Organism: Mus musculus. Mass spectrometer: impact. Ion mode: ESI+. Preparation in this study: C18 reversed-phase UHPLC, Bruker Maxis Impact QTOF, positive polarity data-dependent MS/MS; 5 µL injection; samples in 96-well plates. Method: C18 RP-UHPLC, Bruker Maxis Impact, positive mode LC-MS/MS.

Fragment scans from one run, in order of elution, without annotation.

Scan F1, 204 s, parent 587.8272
strong (>30%): 129.1005
medium (5-30%): 84.0434 84.0800 86.0946 101.0689 110.0695 115.0847 120.0795 130.1023 136.0740 158.0916 166.0836 183.1472 186.0857 187.1423 197.1276 214.1535 216.0953 226.1146 242.1841 253.1169 271.1376 283.1378 355.1581 425.7448 519.3112 549.6439 549.9742

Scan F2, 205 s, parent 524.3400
strong (>30%): 169.1313 197.1264
medium (5-30%): 70.0644 116.0691 129.0997 170.1359 185.1626 198.1295 211.1421 213.1577 215.1364 310.2097 311.2132 312.1890
weak (<5%): 86.0949 214.1598 313.1913

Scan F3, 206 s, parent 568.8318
strong (>30%): 226.1164 230.1107 468.2413
medium (5-30%): 70.0643 86.0947 101.0693 115.0846 120.0786 129.0995 133.0585 136.0733 169.1306 173.1262 197.1250 198.1216 213.0839 227.1193 231.1144 242.1466 243.1303 260.1610 283.1413 339.2006 469.2425 553.3252
weak (<5%): 328.2212 440.2441

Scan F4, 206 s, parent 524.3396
strong (>30%): 169.1312 197.1258
medium (5-30%): 70.0645 86.0942 116.0686 120.0790 129.1008 136.0760 170.1348 183.1460 185.1619 198.1278 199.1055 211.1424 213.1567 215.1380 217.1311 227.1001 234.1394 310.2103 312.1899 313.1941 444.2800
weak (<5%): 72.0783 173.1265 186.1634 229.0969 409.2785

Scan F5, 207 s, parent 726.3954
strong (>30%): 86.0949 129.1006 130.0478 147.0739 169.1309 173.1255 185.1621 197.1266 213.1573 226.1151 354.2087 425.2456 524.3118
medium (5-30%): 70.0637 170.1331 183.1478 193.0950 198.1233 211.1411 227.1193 233.1247 240.1325 243.1371 335.1746 356.1876 357.2074 706.3505 720.4327

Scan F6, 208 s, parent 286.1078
strong (>30%): 135.0777 163.0728 164.0805 197.0606
medium (5-30%): 123.0420 124.0494 136.0828 139.0191 149.0587 151.0591 155.0141 165.0840 179.0493 198.0640
weak (<5%): 107.0835 127.0194 140.9995

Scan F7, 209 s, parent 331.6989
strong (>30%): 86.0948 120.0784 141.0996 155.1153 166.0835 175.1161 253.1624 288.1996 305.1566 322.1832
medium (5-30%): 70.0641 110.0215 112.0847 113.1055 115.0846 138.0888 158.0898 183.1105 183.1349 185.1009 200.1365 209.1624 262.1511 263.1354 270.1880 271.1727 289.2024 323.1856

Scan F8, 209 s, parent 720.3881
strong (>30%): 129.0997 173.1252 200.1000 201.0839 201.1197 218.1103 226.1163 354.2096 425.2449
medium (5-30%): 70.0630 84.0427 86.0943 101.0689 115.0839 169.1308 183.1474 198.1207 216.0938 216.1309 233.1241 337.1832 470.7702 480.2151 503.2375 524.3117 643.3691 706.3536 706.8517

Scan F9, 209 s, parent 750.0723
strong (>30%): 169.1310 185.1622 197.1245 200.0998 201.0842 213.1566 218.1107 226.1149 354.2082 425.2466 524.3124
medium (5-30%): 70.0636 86.0945 129.1003 186.1648 198.1232 211.1402 233.1260 310.2086 356.1891 428.2436 496.3198 525.3137 621.3618 679.3535 706.3531 706.8530 720.4328

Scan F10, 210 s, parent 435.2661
strong (>30%): 120.0785 129.0999 159.0880 288.2003
medium (5-30%): 70.0639 84.0427 84.0794 86.0950 103.0510 115.0829 136.0740 166.0830 169.1329 170.0573 175.1125 183.1487 195.1086 211.1416 217.1310 230.1435 251.1464 253.1650 263.1334 273.0739 289.2036 305.1563 306.1624 435.2673

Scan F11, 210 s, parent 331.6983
strong (>30%): 86.0947 112.0846 113.1050 120.0780 141.0995 155.1158 166.0836 175.1159 253.1620 288.1983 305.1569 322.1830
medium (5-30%): 70.0638 87.0531 110.0210 115.0839 138.0891 158.0896 183.1095 183.1346 185.1001 200.1358 209.1611 263.1353 270.1883 271.1713 289.2020 306.1600

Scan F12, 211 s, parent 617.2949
strong (>30%): 120.0783 132.0997 169.1307 197.1254 216.0946 217.1300 219.1307 245.1244 326.1662 327.1666 328.1628 475.2120
medium (5-30%): 86.0947 101.0692 102.0536 173.1255 199.0677 215.1357 231.0977 329.1722 346.1710 371.1869 391.6843 423.2180 457.2017 539.9971 542.2890 570.2848

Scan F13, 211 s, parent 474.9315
strong (>30%): 120.0782 129.0999 130.0472 136.0740 147.0737
medium (5-30%): 70.0636 84.0425 84.0783 86.0949 121.0804 131.0494 152.1415 163.0730 167.0131 181.1294 183.1468 197.0605 197.1612 207.1107 223.0760 226.1149 240.1021 244.1263 313.1477 331.1576 343.1305 350.1291 444.2429

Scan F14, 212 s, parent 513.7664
strong (>30%): 136.0727 155.0783 156.0739 217.1299 337.2179
medium (5-30%): 70.0635 110.0686 120.0775 127.0840 137.0762 157.0777 183.1458 218.1318 235.1407 240.1660 245.1241 252.1302 269.1574 338.2215 365.2122 366.2104 423.2275
weak (<5%): 263.1348 367.2108 382.7031 424.2295

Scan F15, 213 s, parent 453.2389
strong (>30%): 86.0946 102.0531 120.0790 157.0583 175.1159 181.0573 199.0674 200.1351 216.0948 226.0786 227.0625 244.0881 253.1623 288.1983 305.1560 322.1829 435.2640 436.2662
medium (5-30%): 87.0531 88.0369 166.0825 171.0728 183.1079 185.0524 199.1769 209.0532 228.1314 401.2829

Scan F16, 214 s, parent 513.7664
strong (>30%): 136.0731 156.0734 217.1295 337.2170
medium (5-30%): 70.0632 72.0790 86.0947 110.0695 120.0767 127.0818 129.0989 137.0778 155.0783 157.0774 183.1449 218.1339 235.1403 245.1255 246.1267 252.1273 261.1435 269.1570 338.2224 365.2117 366.2119 367.2121 382.6998 423.2295

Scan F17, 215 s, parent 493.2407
strong (>30%): 110.0687 158.0890
medium (5-30%): 70.0640 120.0784 129.0991 136.0721 141.0632 141.0987 153.0988 183.1458 186.0849 199.1035 201.1025 212.0990 216.0934 217.1296 223.1032 226.1133 227.0985 251.1458 279.1381 285.1510 295.1343 305.1574 313.1438 348.1952 351.2010 412.2130

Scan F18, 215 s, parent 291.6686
strong (>30%): 120.0780 253.1616
medium (5-30%): 70.0631 86.0936 103.0513 112.0842 121.0817 185.0999 194.1133 211.1408 254.1657 259.1505
weak (<5%): 143.0778 270.1859

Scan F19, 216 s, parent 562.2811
strong (>30%): 86.0945 110.0693 136.0727 157.1301 185.1250 185.1615 219.0748 244.1600 300.1498
medium (5-30%): 104.0497 120.0776 129.1000 132.0978 159.0862 166.0557 171.0727 171.1474 183.1456 213.1581 229.1141 247.0685 252.1013 263.1420 299.1333 301.1525 327.1262 433.2068 454.2948

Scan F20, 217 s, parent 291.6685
strong (>30%): 120.0777 253.1612
medium (5-30%): 70.0632 103.0509 112.0850 121.0819 185.0984 194.1120 211.1376 242.1220 259.1514
weak (<5%): 86.0938 217.1314 254.1598

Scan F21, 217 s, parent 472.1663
strong (>30%): 130.0468 197.0596 223.0741
medium (5-30%): 70.0636 84.0423 86.0937 110.0680 112.0362 120.0775 127.0831 129.0984 131.0495 132.0977 136.0739 155.0788 163.0718 164.0786 177.0300 198.0610 224.0769 229.1504 233.1451 240.1010 251.0697 254.1483 306.1088 343.1251 397.1349

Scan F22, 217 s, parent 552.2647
strong (>30%): 136.0723 299.1335
medium (5-30%): 101.0685 129.0986 137.0754 141.0631 165.0516 182.0776 183.1459 211.1394 247.1040 268.1606 292.1223 293.1075 300.1363 327.1265 351.1976
weak (<5%): 84.0422 119.0456 120.0778 230.1086 328.1327 368.2212 369.2020

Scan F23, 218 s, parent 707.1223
strong (>30%): 120.0775 129.0984 166.0826 216.0937 226.1146 237.1184 643.3631
medium (5-30%): 70.0632 84.0420 101.0683 105.0628 115.0832 183.1452 198.1204 216.1299 303.1226 347.1660 354.2078 370.7137 425.2416 431.2188 524.3092 530.2804 632.3594 632.8602 644.3702 681.8965 682.3934

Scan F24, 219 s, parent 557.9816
strong (>30%): 136.0720 169.1299 182.0764 183.1447 217.1321
medium (5-30%): 70.0634 84.0412 86.0941 101.0676 104.0500 124.1082 129.0988 165.0508 170.1331 184.1485 211.1393 216.1300 218.1340 237.1287 245.1272 295.1586 298.1712 397.2305 432.7636 446.7616 503.3057 503.8068 553.3354

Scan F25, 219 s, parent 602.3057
strong (>30%): 136.0719 169.1294 180.0976 197.1240 277.1486 326.1635
medium (5-30%): 70.0635 120.0779 129.0986 155.0781 159.0860 170.1332 181.0954 198.1277 201.1206 203.0985 209.0862 211.1411 229.1148 240.1670 268.1602 278.1533 286.1321 327.1686 388.1822 406.1888 464.7450 602.3052

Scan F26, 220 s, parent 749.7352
strong (>30%): 129.0992 130.0470 136.0726 147.0726 183.1447 211.1385 233.1238 260.1555 261.1176 424.1777
medium (5-30%): 70.0647 86.0940 200.1358 234.1277 243.1279 262.1211 374.2001 428.2020 439.7349 495.2110 623.3056 625.3229 625.6586 625.9916 663.0181 663.3549 663.6804 749.7327

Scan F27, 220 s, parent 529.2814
strong (>30%): 120.0775 129.0988 136.0721 165.0507 182.0770 183.1451
medium (5-30%): 84.0415 84.0783 86.0944 101.0679 121.0800 123.0408 137.0760 207.1077 211.1394 226.1140 235.1021 244.1242 247.1019 292.1230 293.1071 331.1541 444.2393 478.2176 511.7775 519.7921 520.2930 525.7739

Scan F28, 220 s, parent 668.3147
strong (>30%): 227.0974 358.1897
medium (5-30%): 120.0775 136.0720 199.1031 228.1002 243.1284 261.1384 283.1378 311.1321 340.1793 359.1924
weak (<5%): 521.2493

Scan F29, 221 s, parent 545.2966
strong (>30%): 159.0878 170.0557 204.1082 315.1379
medium (5-30%): 130.0618 132.0774 132.0975 160.0909 171.0589 181.0572 183.1088 187.0821 200.1349 215.1126 225.0969 287.1436 298.1122 299.1149 316.1412 341.2099 414.2053
weak (<5%): 182.1243 205.1113 352.1581 511.2437

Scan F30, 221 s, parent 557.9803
strong (>30%): 86.0939 129.0984 136.0718 169.1297 182.0768 183.1448 217.1325
medium (5-30%): 70.0628 110.0681 120.0767 124.1082 130.1029 159.0867 165.0498 170.1333 184.1460 197.1246 211.1394 216.1292 218.1370 242.1437 245.1301 295.1589 298.1703 379.1026 397.2287 446.7693 503.3006
